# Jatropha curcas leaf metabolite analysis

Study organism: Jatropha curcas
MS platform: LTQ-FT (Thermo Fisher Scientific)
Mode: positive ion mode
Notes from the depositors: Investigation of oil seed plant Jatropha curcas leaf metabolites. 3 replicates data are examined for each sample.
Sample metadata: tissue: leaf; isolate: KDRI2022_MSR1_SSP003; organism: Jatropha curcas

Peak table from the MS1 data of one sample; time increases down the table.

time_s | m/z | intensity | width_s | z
552 | 405.207 | 3.6e3 | 28 | -
552 | 816.942 | 3.5e3 | 76 | -
553 | 818.984 | 7.7e3 | 76 | -
553 | 812.421 | 3.7e3 | 40 | -
553 | 405.459 | 3.2e3 | 38 | -
556 | 304.641 | 7.5e3 | 51 | -
556 | 256.042 | 5.0e3 | 5 | -
558 | 215.016 | 2.2e4 | 6 | -
558 | 379.039 | 1.4e4 | 6 | -
558 | 307.994 | 1.2e4 | 266 | -
558 | 210.061 | 9.0e3 | 8 | -
558 | 823.291 | 8.2e3 | 6 | -
558 | 215.015 | 6.5e3 | 6 | -
558 | 811.904 | 4.9e3 | 22 | -
558 | 1120.731 | 4.3e3 | 31 | -
558 | 753.067 | 4.3e3 | 11 | -
558 | 210.058 | 4.3e3 | 6 | -
558 | 278.025 | 3.3e3 | 8 | -
559 | 637.018 | 1.5e4 | 6 | -
559 | 621.052 | 1.4e4 | 6 | -
559 | 615.011 | 1.2e4 | 6 | -
559 | 643.035 | 9.3e3 | 6 | -
559 | 540.612 | 7.0e3 | 80 | -
559 | 215.013 | 6.8e3 | 8 | -
559 | 407.032 | 6.5e3 | 8 | -
559 | 381.036 | 6.3e3 | 19 | -
559 | 451.007 | 5.9e3 | 8 | -
559 | 309.004 | 5.6e3 | 16 | -
559 | 755.064 | 5.4e3 | 8 | -
559 | 610.212 | 5.0e3 | 8 | -
559 | 422.996 | 4.3e3 | 6 | -
559 | 612.209 | 4.0e3 | 19 | -
559 | 906.429 | 3.8e3 | 6 | 2
561 | 332.134 | 6.7e3 | 8 | -
561 | 236.998 | 3.5e3 | 8 | -
564 | 570.827 | 4.3e3 | 19 | -
566 | 271.188 | 1.8e4 | 20 | 1
566 | 379.039 | 1.3e4 | 16 | -
566 | 307.083 | 5.3e3 | 6 | -
566 | 405.458 | 4.0e3 | 14 | -
570 | 236.184 | 9.4e3 | 21 | -
570 | 304.641 | 6.7e3 | 29 | -
570 | 613.160 | 3.9e3 | 13 | -
570 | 359.754 | 3.4e3 | 48 | -
572 | 309.004 | 5.0e3 | 13 | -
572 | 405.208 | 4.3e3 | 38 | -
572 | 843.455 | 3.5e3 | 11 | -
572 | 551.352 | 2.9e3 | 40 | -
572 | 324.207 | 2.9e3 | 48 | -
575 | 305.136 | 3.8e3 | 27 | -
575 | 208.039 | 3.3e3 | 6 | -
577 | 271.188 | 1.1e4 | 6 | 1
578 | 249.207 | 6.6e3 | 10 | 1
582 | 816.986 | 1.4e4 | 240 | -
582 | 379.039 | 1.4e4 | 51 | -
582 | 812.992 | 6.4e3 | 113 | -
582 | 405.196 | 4.0e3 | 33 | -
583 | 377.042 | 1.9e4 | 25 | -
583 | 469.354 | 1.2e4 | 13 | -
583 | 553.262 | 1.1e4 | 33 | -
583 | 816.970 | 4.4e3 | 85 | -
583 | 305.135 | 3.7e3 | 6 | -
583 | 1124.649 | 3.0e3 | 30 | 1
586 | 553.930 | 3.9e3 | 21 | -
588 | 311.001 | 3.9e3 | 10 | -
588 | 570.325 | 3.4e3 | 40 | -
590 | 266.233 | 4.3e3 | 7 | -
590 | 391.284 | 3.0e3 | 57 | -
591 | 540.613 | 6.6e3 | 32 | -
591 | 324.207 | 3.1e3 | 100 | -
593 | 553.596 | 9.0e3 | 84 | -
595 | 491.336 | 3.8e3 | 44 | -
600 | 631.263 | 9.9e3 | 95 | 1
600 | 304.634 | 5.5e3 | 40 | -
600 | 266.233 | 5.5e3 | 12 | -
602 | 405.208 | 4.3e3 | 36 | -
602 | 305.136 | 3.8e3 | 30 | -
602 | 405.196 | 3.7e3 | 38 | -
602 | 311.001 | 3.5e3 | 20 | -
602 | 405.459 | 3.0e3 | 15 | -
603 | 469.354 | 1.3e4 | 28 | -
603 | 208.039 | 3.3e3 | 18 | -
610 | 304.641 | 7.1e3 | 25 | -
610 | 272.191 | 3.1e3 | 51 | -
610 | 818.968 | 3.0e3 | 28 | -
615 | 304.641 | 7.1e3 | 19 | -
618 | 541.281 | 2.9e3 | 39 | -
620 | 814.945 | 3.1e3 | 198 | 1
621 | 271.189 | 1.2e4 | 7 | -
623 | 405.208 | 4.3e3 | 42 | -
623 | 491.336 | 3.6e3 | 21 | -
624 | 309.004 | 5.0e3 | 59 | -
626 | 379.039 | 1.3e4 | 10 | -
626 | 469.354 | 1.3e4 | 21 | -
626 | 818.984 | 8.7e3 | 170 | -
626 | 249.206 | 8.2e3 | 44 | -
626 | 311.001 | 5.1e3 | 7 | -
626 | 405.459 | 3.6e3 | 21 | -
626 | 305.144 | 3.3e3 | 8 | -
631 | 235.183 | 6.7e3 | 11 | -
631 | 304.635 | 5.4e3 | 8 | -
631 | 305.136 | 3.8e3 | 26 | -
633 | 311.995 | 1.1e4 | 26 | -
633 | 381.036 | 5.6e3 | 39 | -
633 | 815.993 | 5.1e3 | 153 | -
633 | 405.459 | 3.3e3 | 19 | -
636 | 816.942 | 3.8e3 | 121 | -
637 | 304.641 | 7.7e3 | 24 | -
637 | 208.039 | 3.9e3 | 16 | -
639 | 271.188 | 1.4e4 | 20 | 1
639 | 304.634 | 4.9e3 | 27 | -
644 | 405.196 | 3.3e3 | 16 | -
644 | 208.039 | 2.9e3 | 18 | -
645 | 236.184 | 9.5e3 | 62 | -
645 | 814.973 | 3.6e3 | 151 | -
647 | 311.001 | 4.2e3 | 21 | -
649 | 379.039 | 1.3e4 | 21 | -
649 | 304.641 | 7.3e3 | 41 | -
649 | 540.613 | 6.2e3 | 15 | -
657 | 309.004 | 4.6e3 | 11 | -
657 | 553.930 | 3.9e3 | 20 | -
657 | 812.421 | 2.9e3 | 10 | -
659 | 379.039 | 1.6e4 | 31 | 1
659 | 814.989 | 1.5e4 | 142 | -
659 | 469.354 | 1.3e4 | 25 | 1
659 | 236.184 | 1.0e4 | 34 | -
659 | 311.995 | 1.0e4 | 18 | 1
659 | 304.634 | 6.3e3 | 44 | 2
659 | 304.642 | 6.2e3 | 11 | 2
659 | 405.208 | 4.8e3 | 28 | 2
659 | 266.233 | 4.6e3 | 8 | -
659 | 405.459 | 3.7e3 | 41 | -
659 | 405.447 | 3.6e3 | 20 | -
659 | 579.271 | 3.2e3 | 21 | -
660 | 208.039 | 3.3e3 | 20 | -
665 | 249.206 | 6.1e3 | 8 | -
665 | 309.004 | 3.8e3 | 7 | -
668 | 236.184 | 7.5e3 | 7 | -
668 | 382.029 | 3.6e3 | 28 | -
670 | 540.947 | 6.1e3 | 46 | -
670 | 817.990 | 5.6e3 | 108 | -
670 | 405.196 | 3.7e3 | 13 | -
672 | 249.206 | 6.9e3 | 15 | -
673 | 811.904 | 4.1e3 | 55 | -
675 | 540.613 | 5.8e3 | 21 | -
680 | 271.188 | 1.5e4 | 39 | -
680 | 820.980 | 3.0e3 | 45 | -
683 | 304.641 | 6.4e3 | 19 | -
683 | 304.635 | 5.4e3 | 6 | -
683 | 309.004 | 4.9e3 | 19 | -
683 | 391.284 | 3.5e3 | 26 | -
683 | 819.987 | 2.9e3 | 21 | -
685 | 266.233 | 4.6e3 | 29 | -
685 | 405.207 | 4.1e3 | 45 | -
686 | 821.392 | 3.0e3 | 13 | -
691 | 382.029 | 3.1e3 | 10 | -
693 | 469.354 | 1.3e4 | 36 | -
693 | 304.634 | 5.3e3 | 24 | -
693 | 381.036 | 4.6e3 | 7 | -
693 | 305.136 | 3.4e3 | 16 | -
693 | 405.447 | 3.0e3 | 18 | -
696 | 309.004 | 3.7e3 | 13 | -
698 | 382.029 | 2.9e3 | 14 | -
699 | 271.188 | 1.1e4 | 11 | -
701 | 208.039 | 4.0e3 | 37 | -
701 | 1124.650 | 3.6e3 | 101 | -
704 | 311.001 | 4.5e3 | 35 | -
705 | 379.039 | 1.3e4 | 23 | -
714 | 405.457 | 3.5e3 | 16 | -
714 | 632.267 | 3.5e3 | 10 | -
715 | 553.596 | 8.9e3 | 24 | -
715 | 304.634 | 6.3e3 | 11 | -
715 | 309.004 | 5.0e3 | 38 | -
715 | 405.208 | 4.1e3 | 27 | -
715 | 551.352 | 3.3e3 | 29 | -
717 | 311.995 | 1.1e4 | 59 | -
717 | 266.233 | 5.0e3 | 33 | -
717 | 405.196 | 4.4e3 | 39 | -
717 | 405.459 | 4.4e3 | 8 | -
717 | 405.447 | 3.4e3 | 32 | -
717 | 641.271 | 2.9e3 | 21 | -
718 | 612.289 | 3.3e3 | 27 | -
723 | 379.039 | 1.5e4 | 8 | -
723 | 822.410 | 5.2e3 | 40 | -
723 | 470.357 | 4.5e3 | 16 | -
730 | 311.001 | 3.7e3 | 10 | -
733 | 208.039 | 3.4e3 | 22 | -
738 | 304.641 | 7.2e3 | 38 | -
744 | 405.206 | 3.9e3 | 32 | -
746 | 377.042 | 2.1e4 | 11 | -
746 | 379.039 | 1.5e4 | 21 | -
746 | 309.004 | 4.4e3 | 13 | -
747 | 405.447 | 3.5e3 | 6 | -
750 | 822.410 | 5.6e3 | 24 | -
752 | 271.188 | 1.4e4 | 48 | -
752 | 236.184 | 1.0e4 | 35 | -
752 | 266.233 | 6.3e3 | 27 | -
752 | 309.004 | 4.6e3 | 27 | -
752 | 305.136 | 4.5e3 | 42 | -
752 | 821.893 | 4.2e3 | 30 | -
